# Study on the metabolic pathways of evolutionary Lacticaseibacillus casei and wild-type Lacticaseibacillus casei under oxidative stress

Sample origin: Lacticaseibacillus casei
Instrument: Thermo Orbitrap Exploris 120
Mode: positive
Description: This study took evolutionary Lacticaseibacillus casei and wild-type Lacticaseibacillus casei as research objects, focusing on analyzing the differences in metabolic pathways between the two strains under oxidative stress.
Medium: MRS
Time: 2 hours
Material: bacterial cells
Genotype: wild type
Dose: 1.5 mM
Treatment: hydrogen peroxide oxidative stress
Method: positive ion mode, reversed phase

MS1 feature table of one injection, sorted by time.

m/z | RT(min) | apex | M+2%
618.4871 | 7.06 | 2.2e6 | -
686.5930 | 7.06 | 1.2e7 | -
591.4615 | 7.06 | 9.6e6 | -
716.4912 | 7.06 | 3.0e6 | -
853.5879 | 7.06 | 2.6e6 | -
336.2896 | 7.07 | 7.0e6 | -
91.8435 | 7.07 | 2.0e6 | -
110.0200 | 7.09 | 6.5e6 | -
854.6225 | 7.09 | 4.8e6 | 14
809.5618 | 7.09 | 3.9e6 | -
91.8436 | 7.09 | 2.9e6 | -
626.4559 | 7.09 | 1.9e6 | -
672.4683 | 7.09 | 4.9e6 | -
844.6870 | 7.09 | 2.8e6 | -
86.9517 | 7.09 | 2.2e6 | -
677.4237 | 7.09 | 2.1e6 | -
474.3789 | 7.09 | 2.1e6 | -
124.0869 | 7.10 | 9.3e6 | -
918.6720 | 7.10 | 8.8e6 | 19
810.5970 | 7.11 | 4.5e6 | 16
629.4454 | 7.11 | 2.9e6 | -
86.9518 | 7.11 | 2.9e6 | -
923.6278 | 7.12 | 4.1e6 | -
765.5357 | 7.12 | 3.5e6 | -
82.0599 | 7.12 | 2.1e6 | -
447.3832 | 7.12 | 1.3e7 | -
628.4418 | 7.12 | 7.6e6 | -
633.3974 | 7.12 | 4.8e6 | -
592.4672 | 7.12 | 2.9e6 | -
766.5707 | 7.13 | 4.3e6 | 24
924.6277 | 7.13 | 2.8e6 | -
584.4155 | 7.13 | 1.0e7 | -
88.0757 | 7.13 | 7.6e6 | -
721.5094 | 7.13 | 3.6e6 | -
82.0599 | 7.13 | 2.8e6 | -
589.3710 | 7.15 | 9.8e6 | 7
144.9821 | 7.15 | 4.1e6 | -
585.4191 | 7.15 | 3.6e6 | -
540.3894 | 7.15 | 1.3e7 | 6
496.3633 | 7.15 | 1.2e7 | 7
